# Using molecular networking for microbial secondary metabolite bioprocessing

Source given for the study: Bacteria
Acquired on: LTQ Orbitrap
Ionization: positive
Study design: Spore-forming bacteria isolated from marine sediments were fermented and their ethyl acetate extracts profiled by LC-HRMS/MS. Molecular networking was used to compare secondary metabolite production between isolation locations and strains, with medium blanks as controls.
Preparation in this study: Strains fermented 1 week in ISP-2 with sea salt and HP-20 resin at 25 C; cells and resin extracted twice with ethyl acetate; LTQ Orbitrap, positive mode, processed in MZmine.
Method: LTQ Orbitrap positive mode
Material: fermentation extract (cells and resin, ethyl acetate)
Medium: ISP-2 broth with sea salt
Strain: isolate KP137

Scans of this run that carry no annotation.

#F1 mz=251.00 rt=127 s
[59.0436,2]
[98.9843,76]
[112.1091,2]
[112.1252,2]
[141.0814,2]
[165.1634,2]
[167.9060,2]
[174.9922,100]
[193.0029,2]
[203.9289,3]
[204.0136,17]
[204.0984,3]

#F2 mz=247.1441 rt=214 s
[155.1065,2]
[158.0599,3]
[160.0755,37]
[161.0788,2]
[173.0443,2]
[173.1169,1]
[204.0053,4]
[228.9827,1]
[229.0693,1]
[229.1329,100]
[229.1795,13]
[229.2832,1]
[230.1169,3]
[230.1365,3]
[230.1827,3]

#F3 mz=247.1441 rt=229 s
[107.0702,1]
[155.1064,3]
[158.0596,2]
[160.0754,36]
[161.0786,2]
[173.1167,2]
[187.0864,1]
[204.0071,4]
[204.0844,5]
[204.1014,2]
[212.1069,1]
[214.1069,1]
[218.1170,1]
[229.1329,100]
[229.1794,18]
[230.1171,20]
[230.1364,3]
[230.1829,4]

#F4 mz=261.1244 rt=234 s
[136.0756,31]
[147.0439,4]
[155.0813,5]
[197.1278,100]
[197.2482,1]
[204.0092,3]
[216.1016,1]
[229.1332,14]
[233.1279,25]
[243.1157,3]

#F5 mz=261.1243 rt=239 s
[136.0756,26]
[147.0440,4]
[155.0814,4]
[197.1279,100]
[197.2493,1]
[204.0081,2]
[216.1018,1]
[229.1331,10]
[233.1280,21]
[243.1157,3]

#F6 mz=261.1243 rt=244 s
[136.0756,29]
[147.0441,4]
[155.0814,5]
[197.1280,100]
[197.2496,1]
[216.1016,1]
[229.1332,6]
[233.1279,24]
[243.1158,3]
[244.0966,1]

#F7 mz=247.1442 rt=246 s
[84.0808,2]
[89.0598,2]
[132.0808,1]
[155.1067,2]
[158.0599,5]
[160.0755,85]
[161.0786,5]
[173.1168,2]
[187.0865,2]
[204.0124,5]
[204.0991,2]
[212.1066,2]
[228.1020,2]
[229.1330,100]
[229.1794,21]
[230.1171,16]
[230.1364,6]
[230.1827,5]

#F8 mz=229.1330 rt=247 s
[84.0807,35]
[109.1011,37]
[144.0362,7]
[155.1065,51]
[157.0759,19]
[158.0599,100]
[158.0836,37]
[160.0755,90]
[172.1110,9]
[173.1170,37]
[184.1120,17]
[186.0918,10]
[187.0865,33]
[200.1067,50]
[203.9264,11]
[204.0105,61]
[211.1227,28]
[212.1066,70]

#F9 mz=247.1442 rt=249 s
[84.0807,2]
[89.0597,2]
[107.0704,2]
[132.0803,1]
[155.1065,4]
[158.0599,5]
[160.0754,89]
[161.0786,5]
[173.1170,3]
[187.0861,2]
[204.0091,7]
[204.0841,1]
[228.1018,3]
[229.1329,100]
[229.1794,29]
[230.1169,15]
[230.1365,6]
[230.1826,5]

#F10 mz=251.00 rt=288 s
[55.0048,2]
[87.9465,2]
[98.9842,70]
[116.9855,2]
[118.0825,2]
[174.9920,100]
[179.8403,2]
[193.0031,2]
[203.9323,3]
[204.0170,19]
[204.1012,3]
[221.8182,2]
[222.0833,2]

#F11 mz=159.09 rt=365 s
[54.9934,1]
[58.0859,1]
[88.9260,1]
[94.1233,1]
[130.0650,48]
[132.0808,2]
[136.9253,1]
[140.1269,1]
[157.1415,1]
[159.0914,100]

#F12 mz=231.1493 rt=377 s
[100.0757,2]
[132.0807,3]
[143.9053,1]
[144.0804,100]
[144.1557,1]
[213.1382,19]
[231.1487,18]

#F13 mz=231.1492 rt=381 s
[100.0757,2]
[132.0807,3]
[143.9048,1]
[144.0556,1]
[144.0805,100]
[144.1558,1]
[213.1381,17]
[231.1487,10]

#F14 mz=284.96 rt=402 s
[98.9839,2]
[124.9997,14]
[144.0805,1]
[160.9762,14]
[186.9917,25]
[204.0144,5]
[222.9681,100]
[240.0841,1]
[248.9838,2]
[267.1119,53]
[273.8175,6]

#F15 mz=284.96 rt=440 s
[98.9843,2]
[105.0701,3]
[125.0001,12]
[160.9767,12]
[163.0756,5]
[178.1228,8]
[186.9923,24]
[204.0148,5]
[221.0900,2]
[222.9689,91]
[243.1130,2]
[248.9844,2]
[266.1541,4]
[267.1127,100]
[267.3048,1]
[273.8186,5]

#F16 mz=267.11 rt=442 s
[77.8803,1]
[162.8370,1]
[169.0765,7]
[185.0712,2]
[203.9284,2]
[204.0132,12]
[204.0978,3]
[207.0920,10]
[211.0867,18]
[213.0673,2]
[221.1078,8]
[222.9405,1]
[223.0867,100]
[229.1437,1]
[249.1023,84]
[250.7952,1]
[252.2235,3]
[264.1048,2]

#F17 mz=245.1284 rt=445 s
[70.0653,4]
[120.0809,69]
[131.0493,4]
[172.1121,1]
[200.1071,5]
[204.0164,2]
[217.1335,100]
[217.2743,1]
[228.1019,2]
[245.1285,8]

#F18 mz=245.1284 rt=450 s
[70.0652,5]
[120.0807,72]
[131.0491,4]
[172.1118,1]
[200.1067,4]
[204.0184,2]
[217.1330,100]
[217.2728,1]
[228.1017,3]
[245.1281,3]

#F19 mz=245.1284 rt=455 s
[70.0652,5]
[120.0807,71]
[120.1379,1]
[131.0491,4]
[172.1118,1]
[200.1067,5]
[204.0186,2]
[217.1330,100]
[217.2723,1]
[228.1014,3]
[245.1281,17]

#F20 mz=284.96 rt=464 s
[98.9844,2]
[125.0001,13]
[130.0655,1]
[154.0870,2]
[160.9767,15]
[186.9924,26]
[204.0100,5]
[222.9689,93]
[223.1138,1]
[248.9845,3]
[256.1453,2]
[264.1047,1]
[267.1128,100]
[273.8184,6]

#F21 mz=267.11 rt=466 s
[79.9100,2]
[87.1008,2]
[120.0897,1]
[136.8236,2]
[169.0766,5]
[185.0712,2]
[203.9240,3]
[204.0085,15]
[204.0933,3]
[207.0922,9]
[211.0867,20]
[213.0654,4]
[221.1079,9]
[223.0867,100]
[236.9357,2]
[239.1399,2]
[249.1023,88]
[252.2525,2]

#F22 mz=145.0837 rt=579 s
[50.0510,4]
[70.9051,5]
[92.9723,5]
[94.9212,5]
[97.0598,5]
[109.8562,5]
[118.0729,10]
[124.9188,5]
[131.9343,6]
[145.0840,100]

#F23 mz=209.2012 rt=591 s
[97.0759,11]
[153.1383,100]
[154.1417,2]
[204.0093,2]
[209.2008,40]

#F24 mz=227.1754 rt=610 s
[86.0965,5]
[143.1179,1]
[154.1590,5]
[171.1127,4]
[182.1536,100]
[199.1800,48]
[227.1747,37]

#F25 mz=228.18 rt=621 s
[86.0966,5]
[154.1592,4]
[171.1130,4]
[181.9052,1]
[182.1540,100]
[199.1803,48]
[228.1788,17]

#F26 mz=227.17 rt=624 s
[86.0965,5]
[154.1591,5]
[171.1128,4]
[182.1538,100]
[199.1801,49]

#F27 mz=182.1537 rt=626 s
[67.0543,3]
[81.0699,4]
[86.0965,2]
[88.1121,7]
[94.0652,3]
[95.0492,3]
[97.0648,2]
[98.0601,3]
[98.0964,100]
[108.0808,5]
[112.0757,5]
[114.0911,2]
[122.0966,3]
[126.0913,22]
[140.1069,6]
[154.1589,23]
[164.1433,32]
[182.1538,16]

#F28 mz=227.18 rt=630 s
[86.0966,5]
[154.1591,4]
[171.1129,4]
[182.1539,100]
[199.1803,47]

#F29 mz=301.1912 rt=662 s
[97.0760,3]
[103.0541,1]
[131.0491,1]
[153.1384,15]
[154.1418,1]
[199.1227,2]
[204.0137,1]
[210.1359,2]
[244.9617,1]
[245.1279,100]
[245.2946,1]
[246.1313,13]
[255.1851,3]
[273.8176,2]

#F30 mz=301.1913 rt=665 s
[97.0760,3]
[103.0543,1]
[131.0491,1]
[153.1384,15]
[154.1418,1]
[199.1228,2]
[204.0134,2]
[210.1360,2]
[244.7381,1]
[245.1279,100]
[245.2945,1]
[246.1314,14]
[255.1850,2]
[273.8176,3]

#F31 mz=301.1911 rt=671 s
[97.0759,2]
[131.0489,2]
[153.1384,16]
[154.1417,1]
[199.1224,1]
[204.0141,6]
[210.1361,2]
[245.1279,100]
[245.2954,1]
[246.1313,14]
[255.1854,3]
[264.1039,1]
[273.8175,7]
[282.1696,1]
[283.1735,1]
[284.0786,1]

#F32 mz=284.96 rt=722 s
[98.9845,2]
[125.0002,14]
[131.0706,3]
[144.0811,4]
[160.9768,13]
[186.9924,26]
[193.0863,32]
[194.0902,2]
[203.9396,1]
[204.0239,6]
[222.9690,100]
[248.9855,2]
[256.1911,4]
[263.9953,1]
[266.1750,2]
[267.1228,34]
[268.1263,3]
[273.8186,8]

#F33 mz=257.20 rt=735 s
[97.0760,1]
[105.0699,10]
[118.0862,2]
[153.1385,6]
[200.8483,1]
[201.1381,100]
[202.1415,2]
[204.0172,1]
[229.1544,3]
[257.2009,13]

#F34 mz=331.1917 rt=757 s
[98.9843,2]
[144.0805,85]
[145.0841,5]
[161.1071,4]
[171.0919,1]
[174.9919,2]
[176.9889,3]
[188.1179,100]
[188.2301,1]
[189.1211,6]
[204.0242,5]
[252.9968,12]
[253.9996,1]
[254.9937,6]
[273.8177,6]
[313.2368,1]
[315.0493,6]
[316.0573,2]

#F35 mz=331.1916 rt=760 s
[98.9842,2]
[144.0806,84]
[145.0840,6]
[161.1071,4]
[174.9918,2]
[176.9888,4]
[188.1179,100]
[189.1209,6]
[204.0242,5]
[252.9968,14]
[254.9936,6]
[270.0522,2]
[273.8174,7]
[295.2260,1]
[313.2365,1]
[314.1054,1]
[315.0492,11]
[316.0571,4]

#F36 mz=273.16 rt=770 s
[129.1389,1]
[130.0863,1]
[143.9055,1]
[144.0556,1]
[144.0805,100]
[144.1561,1]
[174.0913,1]
[186.0912,17]
[204.0199,2]
[213.1384,4]
[215.0465,2]
[231.1486,96]
[255.1488,12]

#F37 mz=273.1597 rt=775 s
[100.0757,1]
[130.0863,2]
[144.0804,99]
[144.1555,1]
[174.0911,1]
[186.0910,19]
[204.0217,1]
[213.1382,4]
[215.0464,1]
[231.1485,100]
[255.1487,13]

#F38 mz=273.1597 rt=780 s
[130.0863,1]
[144.0804,98]
[144.1555,1]
[174.0912,1]
[186.0911,18]
[204.0195,2]
[213.1383,3]
[215.0465,1]
[216.1572,1]
[231.1485,100]
[255.1334,2]
[255.1487,12]

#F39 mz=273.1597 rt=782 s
[130.0863,1]
[143.9054,1]
[144.0805,100]
[144.1562,1]
[145.0841,9]
[174.0914,2]
[186.0912,18]
[187.0946,3]
[204.0193,2]
[213.1385,4]
[215.0466,2]
[230.7926,1]
[231.1486,100]
[232.1522,13]
[255.1337,2]
[255.1488,11]
[256.1523,2]

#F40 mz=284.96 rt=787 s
[98.9844,1]
[125.0001,14]
[144.0812,1]
[156.1384,2]
[160.9766,15]
[171.0224,4]
[177.0912,2]
[186.9922,27]
[203.9343,1]
[204.0185,7]
[215.1178,2]
[222.9688,100]
[223.9713,1]
[239.0848,53]
[248.9837,2]
[257.1649,43]
[267.0796,12]
[273.8201,8]

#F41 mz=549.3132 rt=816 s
[201.1603,1]
[203.9322,1]
[204.0174,10]
[204.1017,2]
[229.1550,11]
[257.1494,3]
[264.1042,2]
[265.8288,1]
[273.8182,12]
[275.1602,100]
[284.0785,3]
[322.1531,1]
[334.8953,1]
[407.2804,5]
[411.8676,1]
[418.3345,1]
[435.2769,1]
[448.3982,2]

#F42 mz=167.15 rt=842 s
[52.0183,2]
[68.0238,2]
[68.0663,2]
[71.8876,2]
[80.8753,2]
[86.0506,2]
[97.0760,100]
[109.9402,2]
[109.9421,2]
[163.1687,2]

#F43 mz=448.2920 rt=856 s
[136.0619,100]
[203.9339,2]
[204.0181,19]
[252.2274,3]
[259.2058,3]
[264.1038,4]
[265.7946,3]
[265.8395,3]
[273.8184,23]
[277.2163,20]
[278.2161,3]
[284.0784,6]
[294.9398,2]
[295.2267,31]
[296.2314,4]
[349.9449,2]
[430.2811,49]
[431.2846,9]

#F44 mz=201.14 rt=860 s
[97.0760,12]
[105.0699,100]
[105.1171,1]
[110.0839,5]
[201.1384,81]

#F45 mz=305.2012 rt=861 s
[103.0544,4]
[105.0699,43]
[106.0731,3]
[109.0761,3]
[110.0839,8]
[136.0617,3]
[201.1384,100]
[202.1418,11]
[203.9344,4]
[204.0187,13]
[214.1458,6]
[252.2340,3]
[259.1444,3]
[264.1045,3]
[273.8177,16]
[284.0787,3]
[286.9578,8]
[302.2536,2]

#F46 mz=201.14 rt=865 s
[97.0759,13]
[105.0224,1]
[105.0698,100]
[110.0837,6]
[201.1382,37]

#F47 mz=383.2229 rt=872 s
[144.0810,11]
[240.1496,100]
[241.1530,14]

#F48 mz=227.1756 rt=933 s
[86.0964,6]
[143.1180,1]
[154.1586,4]
[171.1127,3]
[182.0962,21]
[182.1536,100]
[183.1570,3]
[199.1802,40]
[200.1837,1]
[203.9318,1]
[204.0171,5]
[209.1533,3]
[209.1647,2]
[210.0907,8]

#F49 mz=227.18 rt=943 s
[86.0964,7]
[154.1590,3]
[171.1124,3]
[182.0962,11]
[182.1537,100]
[183.1571,3]
[199.1802,38]
[203.9333,1]
[204.0181,5]
[209.1532,3]
[209.1646,2]
[210.0910,15]

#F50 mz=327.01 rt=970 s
[98.9841,7]
[174.9918,32]
[203.9322,2]
[204.0166,9]
[204.1014,1]
[250.9995,100]
[251.1722,1]
[252.2454,1]
[264.1028,2]
[273.8176,11]
[284.0780,2]
[315.3577,1]

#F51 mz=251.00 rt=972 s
[64.0508,3]
[98.9841,72]
[112.9920,3]
[113.9682,4]
[116.9273,3]
[163.7990,3]
[174.9919,100]
[183.9502,3]
[193.8563,3]
[204.0166,28]
[204.1014,7]
[205.2003,3]
[207.2383,3]
[241.7565,3]
[244.8411,3]

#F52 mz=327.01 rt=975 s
[98.9842,9]
[174.9919,31]
[203.9350,2]
[204.0187,9]
[204.1040,1]
[250.9997,100]
[264.1039,1]
[265.7229,1]
[265.7839,1]
[273.8177,11]
[284.0780,2]
[304.9240,1]

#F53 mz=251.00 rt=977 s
[72.0051,2]
[98.9842,68]
[100.0319,3]
[169.9819,2]
[174.9919,100]
[182.2073,3]
[193.1632,3]
[203.9337,5]
[204.0180,28]
[204.1022,5]
[239.9096,3]

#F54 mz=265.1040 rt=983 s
[116.0528,1]
[118.0682,3]
[118.0861,14]
[134.0636,2]
[148.0247,20]
[149.0321,1]
[164.0197,1]
[166.0351,100]
[174.0278,1]
[187.0485,1]
[188.0433,3]
[204.0164,7]
[215.0667,24]
[215.0791,5]
[230.0901,23]
[232.0819,12]
[247.1675,1]
[247.2263,3]

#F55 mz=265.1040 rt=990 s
[107.0707,2]
[118.0684,4]
[118.0864,16]
[148.0251,23]
[150.0418,1]
[162.0917,2]
[166.0357,100]
[188.0433,2]
[203.9341,2]
[204.0171,13]
[204.1020,2]
[208.9699,1]
[215.0672,27]
[215.0795,6]
[230.0909,24]
[232.0825,13]
[247.2271,14]
[252.2374,2]

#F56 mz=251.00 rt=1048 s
[64.0322,3]
[76.9785,3]
[98.9842,74]
[138.0941,3]
[174.2200,4]
[174.9920,100]
[190.1709,3]
[195.1514,3]
[203.9368,6]
[204.0207,31]
[204.1055,8]
[228.7372,3]

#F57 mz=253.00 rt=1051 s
[68.9697,5]
[94.0966,7]
[98.9842,100]
[165.1255,6]
[167.9466,6]
[174.9921,71]
[176.8389,6]
[176.9891,61]
[190.0095,6]
[203.9368,15]
[204.0214,57]
[204.1056,11]
[213.7813,7]
[227.0153,6]
[230.2655,6]
[235.1810,6]
[237.7767,6]
[250.8684,5]

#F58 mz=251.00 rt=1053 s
[91.0181,3]
[92.9499,3]
[98.9842,67]
[137.0089,2]
[151.8770,3]
[159.1868,3]
[164.8859,3]
[168.8839,3]
[174.9920,100]
[203.9356,6]
[204.0204,28]
[204.1055,6]
[209.8927,4]
[210.8374,3]
[223.2026,3]
[236.1322,3]

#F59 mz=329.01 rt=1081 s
[98.9842,16]
[144.0808,5]
[174.9919,37]
[175.9952,1]
[176.9890,17]
[186.0910,2]
[204.0222,2]
[250.9999,56]
[252.0033,8]
[252.9967,100]
[253.1720,1]
[273.8175,3]
[310.2381,1]
[314.1407,2]

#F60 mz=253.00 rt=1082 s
[98.9841,100]
[100.9887,1]
[116.9946,2]
[174.9919,67]
[175.9953,4]
[176.9889,67]
[194.9992,1]
[203.9381,2]
[204.0223,9]
[204.1071,2]
[218.0156,1]
[223.1705,1]

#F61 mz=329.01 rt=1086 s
[98.9842,17]
[144.0808,5]
[174.9919,36]
[175.9954,1]
[176.9889,17]
[186.0911,2]
[204.0219,3]
[250.9998,55]
[252.0031,8]
[252.9966,100]
[253.1726,1]
[273.8175,4]
[314.1411,2]

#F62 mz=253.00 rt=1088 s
[67.0022,1]
[98.9841,100]
[99.0272,2]
[109.9842,1]
[116.9952,2]
[151.1490,1]
[174.9919,64]
[175.0937,2]
[175.9949,3]
[176.9889,67]
[192.0023,1]
[193.0024,2]
[194.9997,1]
[203.9368,2]
[204.0215,11]
[204.1058,2]
[204.9076,1]
[210.8676,1]

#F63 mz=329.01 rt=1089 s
[98.9841,15]
[144.0807,8]
[174.9919,35]
[175.9951,1]
[176.9889,17]
[186.0912,2]
[204.0204,3]
[250.9998,55]
[252.0031,8]
[252.9966,100]
[273.8174,4]
[310.2378,1]
[314.1403,2]

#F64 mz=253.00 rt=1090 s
[90.8775,1]
[96.8778,1]
[98.9841,100]
[128.9135,1]
[140.0112,2]
[142.1732,1]
[143.1227,1]
[174.9919,68]
[175.9953,5]
[176.9888,64]
[200.0394,1]
[203.9359,2]
[204.0214,11]
[204.1057,1]
[207.7882,1]
[241.2944,1]
[243.7552,2]
[246.0752,1]

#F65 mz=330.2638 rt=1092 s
[98.9842,13]
[144.0807,21]
[145.0841,2]
[174.9919,31]
[175.9951,1]
[176.9889,16]
[186.0910,3]
[204.0228,5]
[250.9998,49]
[252.0031,5]
[252.9967,100]
[254.0001,9]
[273.8177,1]
[284.0772,1]
[301.1897,3]
[312.1365,3]
[312.2527,55]
[314.1407,4]

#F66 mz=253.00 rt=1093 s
[56.8939,2]
[92.9600,2]
[98.9841,100]
[116.9950,2]
[160.8101,2]
[169.9135,2]
[174.9919,64]
[175.9948,3]
[176.9890,65]
[187.0304,2]
[203.9381,5]
[204.0223,20]
[204.1073,5]
[215.1324,2]
[236.7593,2]
[237.9293,2]
[243.0963,2]
[249.0184,2]

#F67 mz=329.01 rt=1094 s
[98.9841,15]
[144.0807,19]
[174.9919,32]
[175.9954,1]
[176.9888,17]
[186.0910,2]
[204.0226,4]
[250.9997,54]
[252.0031,7]
[252.9966,100]
[253.1715,1]
[272.2520,1]
[272.2890,1]
[273.8176,1]
[301.1907,2]
[314.1405,4]

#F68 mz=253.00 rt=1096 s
[74.9002,2]
[80.0386,2]
[85.9744,2]
[98.9841,100]
[100.9881,2]
[115.0505,2]
[116.9945,3]
[136.9104,2]
[174.9919,65]
[175.9950,5]
[176.9888,60]
[195.8590,2]
[203.9382,3]
[204.0222,16]
[204.1071,2]
[211.1329,2]
[217.0896,2]
[237.0542,2]

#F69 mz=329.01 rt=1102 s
[98.9841,14]
[144.0807,15]
[174.9919,33]
[176.9888,15]
[186.0908,1]
[204.0216,5]
[250.9997,55]
[252.0031,8]
[252.9966,100]
[253.1716,1]
[273.8176,7]
[284.0783,1]
[301.1906,2]
[310.2370,1]
[311.1749,2]
[311.2205,2]
[314.1406,5]

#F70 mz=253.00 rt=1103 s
[74.8836,3]
[92.8839,2]
[98.9841,100]
[105.0063,3]
[111.8397,2]
[116.9951,3]
[150.0208,3]
[155.1267,2]
[174.9919,65]
[175.9952,5]
[176.9888,63]
[187.1858,2]
[192.1009,3]
[203.9399,5]
[204.0237,22]
[204.1085,4]
[229.2127,2]
[244.9449,3]

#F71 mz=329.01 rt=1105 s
[98.9842,13]
[144.0808,9]
[174.9919,33]
[175.9948,1]
[176.9889,15]
[186.0911,1]
[203.9385,1]
[204.0228,6]
[250.9998,53]
[252.0031,7]
[252.9967,100]
[253.1722,1]
[273.8174,7]
[284.0775,2]
[310.2375,1]
[311.1748,1]
[311.2209,2]
[314.1406,7]

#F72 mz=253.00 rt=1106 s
[61.9670,2]
[78.8739,2]
[97.0467,3]
[98.9842,100]
[126.9869,2]
[130.0270,2]
[134.9900,3]
[174.9919,68]
[175.9954,3]
[176.9890,68]
[183.9864,2]
[201.2451,3]
[203.9384,4]
[204.0225,24]
[204.1080,5]
[213.8245,3]
[225.7790,2]
[227.8773,2]

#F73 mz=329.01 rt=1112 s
[98.9843,14]
[144.0809,6]
[174.9923,34]
[176.9892,14]
[203.9383,2]
[204.0230,7]
[204.1084,1]
[251.0002,54]
[252.0038,6]
[252.9972,100]
[265.7775,1]
[273.8181,9]
[284.0783,1]
[310.2382,2]
[311.1755,1]
[311.2202,1]
[314.1414,27]
[315.1449,4]

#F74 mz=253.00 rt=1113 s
[55.9364,2]
[56.9210,3]
[62.9454,2]
[72.0402,2]
[72.0933,2]
[75.0959,3]
[76.0403,3]
[84.0285,2]
[98.9843,100]
[121.0371,3]
[130.9492,3]
[174.9923,58]
[176.9893,61]
[203.9375,7]
[204.0221,25]
[204.1070,5]
[208.7524,3]
